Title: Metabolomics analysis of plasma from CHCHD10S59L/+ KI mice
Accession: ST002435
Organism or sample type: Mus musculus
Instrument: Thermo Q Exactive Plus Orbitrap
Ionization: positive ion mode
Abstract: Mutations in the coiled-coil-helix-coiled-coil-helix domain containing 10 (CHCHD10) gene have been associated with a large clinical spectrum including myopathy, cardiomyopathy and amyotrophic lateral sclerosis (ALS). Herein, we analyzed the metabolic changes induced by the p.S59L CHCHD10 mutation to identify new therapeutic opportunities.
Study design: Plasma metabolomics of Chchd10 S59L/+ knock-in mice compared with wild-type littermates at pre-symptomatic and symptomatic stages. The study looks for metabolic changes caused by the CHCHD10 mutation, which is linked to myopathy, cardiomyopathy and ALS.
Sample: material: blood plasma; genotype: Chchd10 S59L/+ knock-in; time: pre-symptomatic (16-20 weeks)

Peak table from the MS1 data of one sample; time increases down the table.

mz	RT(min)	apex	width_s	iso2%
166.087	7.22	6.1e5	11	-
140.011	7.22	3.9e5	2	-
58.065	7.22	3.6e5	3	-
215.085	7.22	3.3e5	17	-
820.551	7.22	1.2e6	3	-
764.605	7.22	7.7e5	6	-
824.582	7.22	6.9e5	4	-
172.133	7.22	4.4e5	12	-
760.130	7.22	4.3e5	2	-
149.024	7.22	4.1e5	60	-
160.061	7.22	2.9e5	5	-
206.118	7.22	2.7e5	2	-
84.398	7.23	4.4e5	2	-
391.285	7.23	4.0e5	11	-
132.066	7.23	3.0e5	44	-
171.149	7.23	5.9e5	4	-
118.087	7.24	2.2e6	6	-
826.599	7.24	9.3e5	4	-
856.572	7.24	7.4e5	3	-
378.782	7.24	4.4e5	5	-
784.561	7.25	3.0e5	3	-
834.589	7.25	1.5e6	4	-
83.061	7.25	9.4e5	6	-
830.593	7.25	5.9e5	3	-
814.598	7.25	5.5e5	3	-
61.041	7.25	5.4e5	12	-
170.118	7.25	3.7e5	8	-
718.577	7.26	9.4e5	6	-
832.572	7.26	7.5e5	5	-
842.593	7.26	7.2e5	4	-
147.085	7.26	5.5e5	22	-
838.564	7.26	3.5e5	4	-
782.514	7.26	6.8e5	2	-
828.517	7.26	6.1e5	5	-
72.082	7.26	4.9e5	4	-
784.525	7.26	3.0e5	2	-
72.045	7.26	2.7e5	3	-
748.586	7.26	6.8e5	3	-
74.097	7.26	5.0e5	4	-
426.811	7.26	3.6e5	2	-
